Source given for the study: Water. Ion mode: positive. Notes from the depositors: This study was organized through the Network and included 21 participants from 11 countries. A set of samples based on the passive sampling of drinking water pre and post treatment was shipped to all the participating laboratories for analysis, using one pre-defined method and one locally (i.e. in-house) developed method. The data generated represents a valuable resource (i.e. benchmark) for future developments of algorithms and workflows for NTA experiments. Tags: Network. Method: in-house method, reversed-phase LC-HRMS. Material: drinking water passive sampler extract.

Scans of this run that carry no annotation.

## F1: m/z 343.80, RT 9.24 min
+++, over 33%: 75.0257, 286.2180
++, 8 to 33%: 117.0706, 242.2319, 286.2347, 287.2235
+, up to 8%: 76.0284, 77.0229, 88.0554, 230.2097, 240.2274, 240.2339, 288.2212, 328.2665

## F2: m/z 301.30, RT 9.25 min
+++, over 33%: 75.0255, 286.2196, 286.2244, 287.2180
++, 8 to 33%: 75.0328, 91.0531, 91.0558, 212.2354, 212.2375, 242.2269, 242.2313, 242.2357, 287.2084, 287.2276

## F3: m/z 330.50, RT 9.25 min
+++, over 33%: 75.0255
++, 8 to 33%: 117.0733, 286.2173
+, up to 8%: 76.0270, 242.2313, 287.2204, 328.2657

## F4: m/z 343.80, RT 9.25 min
+++, over 33%: 75.0255, 286.2196
++, 8 to 33%: 117.0733, 242.2313, 286.2435, 287.2252
+, up to 8%: 76.0282, 77.0215, 88.0552, 118.0735, 230.2133, 243.2334, 288.2229, 328.2605

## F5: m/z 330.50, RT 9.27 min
+++, over 33%: 75.0255
++, 8 to 33%: 117.0718, 286.2220
+, up to 8%: 76.0245, 77.0240, 118.0705, 242.2313, 287.2228, 328.2631

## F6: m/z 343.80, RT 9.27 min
+++, over 33%: 75.0267, 286.2196
++, 8 to 33%: 117.0733, 242.2313, 287.2252
+, up to 8%: 74.0428, 76.0245, 77.0228, 117.0809, 118.0751, 230.2091, 288.2133, 288.2253, 328.2682

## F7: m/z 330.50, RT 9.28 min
+++, over 33%: 75.0255
++, 8 to 33%: 117.0719, 286.2177
+, up to 8%: 76.0258, 77.0215, 118.0752, 242.2316, 287.2232, 288.2233, 328.2661

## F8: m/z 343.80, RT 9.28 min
+++, over 33%: 75.0255, 286.2177
++, 8 to 33%: 117.0719, 242.2272, 286.2391, 287.2256
+, up to 8%: 76.0270, 77.0228, 118.0737, 230.2072, 243.2293, 284.2000, 288.2209, 328.2661

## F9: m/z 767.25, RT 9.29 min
+++, over 33%: 336.0553, 338.0493, 340.0465, 391.0503, 393.0528, 444.0547, 444.0726, 446.0485
++, 8 to 33%: 285.0472, 342.0367, 342.0497, 448.0466, 497.0531, 499.0552

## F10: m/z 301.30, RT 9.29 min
+++, over 33%: 75.0260, 286.2203
++, 8 to 33%: 242.2298, 242.2342, 286.2036, 287.2068, 287.2235, 287.2354, 288.2236
+, up to 8%: 91.0550, 117.0724, 165.0489, 242.2232, 242.2254

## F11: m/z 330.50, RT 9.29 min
+++, over 33%: 75.0260
++, 8 to 33%: 117.0739, 286.2203
+, up to 8%: 76.0263, 77.0245, 118.0742, 242.2342, 287.2187, 328.2715

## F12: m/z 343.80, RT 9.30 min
+++, over 33%: 75.0260, 286.2203
++, 8 to 33%: 117.0754, 242.2320, 287.2211
+, up to 8%: 74.0433, 76.0288, 77.0233, 118.0328, 118.0726, 230.2055, 286.2442, 288.2236, 328.2663

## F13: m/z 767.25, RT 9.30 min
+++, over 33%: 285.0475, 336.0529, 338.0495, 340.0467, 342.0342, 391.0532, 393.0473, 395.0549, 444.0606, 446.0573, 448.0436, 497.0655, 499.0455, 499.0644

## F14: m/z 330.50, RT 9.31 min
+++, over 33%: 75.0260
++, 8 to 33%: 117.0739, 286.2179
+, up to 8%: 76.0275, 77.0245, 242.2297, 287.2234, 328.2689

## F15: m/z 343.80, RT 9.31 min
+++, over 33%: 75.0260, 286.2203
++, 8 to 33%: 117.0739, 242.2276, 287.2234
+, up to 8%: 76.0275, 77.0232, 118.0802, 230.2119, 243.2362, 284.2074, 288.2188, 328.2586, 328.2689

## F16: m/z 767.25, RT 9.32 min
+++, over 33%: 285.0474, 336.0477, 338.0468, 340.0441, 342.0472, 391.0504, 393.0529, 444.0547, 446.0514
++, 8 to 33%: 395.0493, 448.0466, 448.0585, 499.0613, 501.0611

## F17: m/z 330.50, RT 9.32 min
+++, over 33%: 75.0258
++, 8 to 33%: 117.0738, 286.2184
+, up to 8%: 76.0273, 242.2256, 242.2300, 242.2388, 287.2239, 328.2669

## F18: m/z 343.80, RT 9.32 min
+++, over 33%: 75.0258, 286.2184
++, 8 to 33%: 117.0738, 242.2300, 287.2191
+, up to 8%: 76.0286, 77.0219, 118.0327, 118.0756, 230.2100, 240.2342, 284.2031, 288.2216, 328.2694

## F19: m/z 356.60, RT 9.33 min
+++, over 33%: 75.0234, 75.0258
++, 8 to 33%: 117.0677, 117.0707, 117.0769, 180.1746, 180.1821, 182.1909, 196.1727, 224.1636, 256.2014, 256.2060, 256.2082, 256.2127

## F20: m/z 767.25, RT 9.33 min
+++, over 33%: 336.0535, 338.0526, 340.0447, 391.0511, 393.0509, 444.0587, 446.0554, 448.0476, 497.0573, 499.0562
++, 8 to 33%: 285.0407, 342.0479, 395.0529, 501.0623

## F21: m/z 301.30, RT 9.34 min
+++, over 33%: 75.0258, 286.2179
++, 8 to 33%: 242.2209, 242.2275, 242.2341, 286.2369, 287.2138, 287.2258
+, up to 8%: 117.0768, 165.0487, 286.2417, 287.2067, 288.2163, 288.2259

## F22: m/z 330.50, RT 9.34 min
+++, over 33%: 75.0258
++, 8 to 33%: 117.0722, 286.2202
+, up to 8%: 76.0273, 77.0231, 242.2297, 287.2186, 328.2688

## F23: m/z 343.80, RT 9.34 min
+++, over 33%: 75.0258, 286.2179
++, 8 to 33%: 117.0722, 240.2295, 242.2253, 287.2162, 287.2258
+, up to 8%: 76.0261, 77.0243, 230.2096, 241.2318, 287.2425, 288.2115, 328.2663

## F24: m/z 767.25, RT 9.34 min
+++, over 33%: 336.0554, 338.0520, 340.0519, 342.0498, 391.0532, 393.0557, 444.0547, 446.0574, 448.0436, 448.0556, 499.0551
++, 8 to 33%: 285.0522, 497.0656, 501.0485

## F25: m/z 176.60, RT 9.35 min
+++, over 33%: 67.0528, 71.9294, 72.9366, 75.0245, 75.0269, 80.0478, 91.0534, 91.0561, 98.9613, 119.0492, 149.0219, 149.0253, 149.0288
++, 8 to 33%: 95.0851

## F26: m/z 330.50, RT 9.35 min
+++, over 33%: 75.0257
++, 8 to 33%: 117.0736, 286.2205
+, up to 8%: 76.0272, 77.0217, 77.0242, 242.2254, 242.2320, 242.2364, 287.2189, 287.2237, 287.2356, 328.2667

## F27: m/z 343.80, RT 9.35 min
+++, over 33%: 75.0257, 240.2318, 286.2205
++, 8 to 33%: 117.0736, 241.2408, 242.2342, 287.2260
+, up to 8%: 71.0849, 76.0260, 77.0229, 118.0724, 230.2119, 288.2190, 328.2641

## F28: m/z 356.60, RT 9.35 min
+++, over 33%: 75.0257
++, 8 to 33%: 117.0736, 118.0356, 180.1763, 181.1602, 196.1705, 254.1935, 256.2057, 286.2229
+, up to 8%: 139.0724, 182.1831, 224.1655, 284.2052, 342.2433

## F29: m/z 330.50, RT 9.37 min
+++, over 33%: 75.0261
++, 8 to 33%: 117.0725, 286.2208
+, up to 8%: 76.0276, 77.0221, 242.2302, 287.2240, 328.2669

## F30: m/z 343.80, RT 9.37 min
+++, over 33%: 75.0261, 240.2322, 286.2184
++, 8 to 33%: 76.0251, 117.0725, 241.2345, 242.2324, 287.2240
+, up to 8%: 183.1748, 230.2144, 286.2399, 288.2217, 288.2336, 328.2669
